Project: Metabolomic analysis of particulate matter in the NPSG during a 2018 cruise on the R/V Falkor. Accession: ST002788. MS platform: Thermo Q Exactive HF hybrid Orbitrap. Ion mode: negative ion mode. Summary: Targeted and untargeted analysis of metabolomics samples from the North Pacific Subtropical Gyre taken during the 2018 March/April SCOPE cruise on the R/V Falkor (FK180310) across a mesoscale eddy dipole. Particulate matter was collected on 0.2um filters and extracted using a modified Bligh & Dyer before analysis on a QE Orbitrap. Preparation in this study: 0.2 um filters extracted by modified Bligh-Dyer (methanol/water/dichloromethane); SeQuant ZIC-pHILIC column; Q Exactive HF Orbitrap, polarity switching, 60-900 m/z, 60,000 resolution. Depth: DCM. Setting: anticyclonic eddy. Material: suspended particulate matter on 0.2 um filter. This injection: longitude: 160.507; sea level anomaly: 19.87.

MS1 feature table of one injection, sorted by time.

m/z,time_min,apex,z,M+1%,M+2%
94.029,0.08,5.9e5,-,-,-
75.008,0.08,5.7e5,-,-,-
173.082,0.08,5.2e5,-,-,-
110.024,0.08,4.9e5,-,-,-
100.003,0.08,4.8e5,-,-,-
115.920,0.08,4.2e5,-,-,-
100.039,0.08,3.8e5,-,-,-
72.008,0.08,3.6e5,-,-,-
169.051,0.08,3.0e5,-,-,-
88.003,0.08,2.6e5,-,-,-
183.067,0.08,2.6e5,-,-,-
73.016,0.08,1.8e5,-,-,-
124.014,0.08,1.7e5,-,-,-
143.035,0.08,1.7e5,-,-,-
197.083,0.08,1.0e5,-,-,-
80.011,0.14,3.6e5,-,-,-
196.903,0.15,1.4e5,-,-,-
192.911,0.15,1.3e5,-,-,-
195.905,0.17,4.8e5,-,-,-
227.383,0.17,1.7e5,-,-,-
83.049,0.17,1.3e5,-,-,-
205.108,0.17,1.2e5,-,-,-
93.033,0.19,3.1e5,-,-,-
215.165,0.19,1.5e5,-,-,-
293.125,0.19,1.3e5,-,-,-
121.065,0.19,1.1e5,-,-,-
127.075,0.19,1.0e5,-,-,-
157.015,0.19,9.0e4,-,-,-
110.035,0.20,5.9e5,-,-,-
124.051,0.20,5.9e5,-,-,-
99.019,0.20,5.6e5,-,-,-
81.045,0.20,5.5e5,-,-,-
93.008,0.20,4.5e5,-,-,-
149.046,0.20,3.9e5,-,-,-
138.066,0.20,3.9e5,-,-,-
125.035,0.20,3.8e5,-,-,-
114.019,0.20,3.4e5,-,-,-
97.040,0.20,2.8e5,-,-,-
161.046,0.20,2.8e5,-,-,-
78.918,0.20,2.7e5,-,-,-
